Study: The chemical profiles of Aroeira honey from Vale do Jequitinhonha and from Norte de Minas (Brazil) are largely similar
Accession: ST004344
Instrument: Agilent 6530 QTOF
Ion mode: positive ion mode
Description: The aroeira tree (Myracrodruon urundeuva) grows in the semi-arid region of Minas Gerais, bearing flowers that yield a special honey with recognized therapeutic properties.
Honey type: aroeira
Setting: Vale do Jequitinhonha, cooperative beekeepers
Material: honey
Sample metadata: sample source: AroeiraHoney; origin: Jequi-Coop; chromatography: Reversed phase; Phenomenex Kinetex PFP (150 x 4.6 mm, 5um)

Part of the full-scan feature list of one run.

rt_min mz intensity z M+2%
10.44 503.306 1.5e3 - -
10.44 151.110 1.4e3 - -
10.44 497.189 1.3e3 - -
10.44 321.100 1.3e3 - -
10.44 346.166 1.2e3 - -
10.44 353.113 1.1e3 - -
10.44 351.170 3.3e3 - -
10.44 371.157 2.3e3 1 -
10.44 219.057 2.2e3 - -
10.44 317.116 1.4e3 - -
10.44 139.005 1.2e3 - -
10.44 111.082 1.2e3 - -
10.44 179.056 1.1e3 - -
10.44 135.078 1.1e3 - -
10.44 293.125 1.1e3 - -
10.44 313.172 1.1e3 - -
10.45 333.154 2.4e3 - -
10.45 184.090 2.0e3 - -
10.45 124.990 2.0e3 - -
10.45 225.146 1.5e3 - -
10.45 388.130 1.4e3 - -
10.45 145.099 1.3e3 - -
10.45 292.114 1.1e3 - -
10.46 189.126 4.7e3 1 -
10.46 273.101 3.1e3 - -
10.46 197.069 2.6e3 - -
10.46 287.110 1.9e3 - -
10.46 393.105 1.9e3 - -
10.46 211.004 1.8e3 - -
10.46 365.094 1.8e3 - -
10.46 503.201 1.4e3 - -
10.46 235.023 1.3e3 - -
10.46 373.148 1.3e3 - -
10.46 293.096 1.3e3 - -
10.46 330.129 1.2e3 - -
10.47 343.171 3.5e3 - -
10.47 263.126 2.5e3 - -
10.47 387.134 2.2e3 - -
10.47 312.163 2.1e3 - -
10.47 229.014 1.5e3 - -
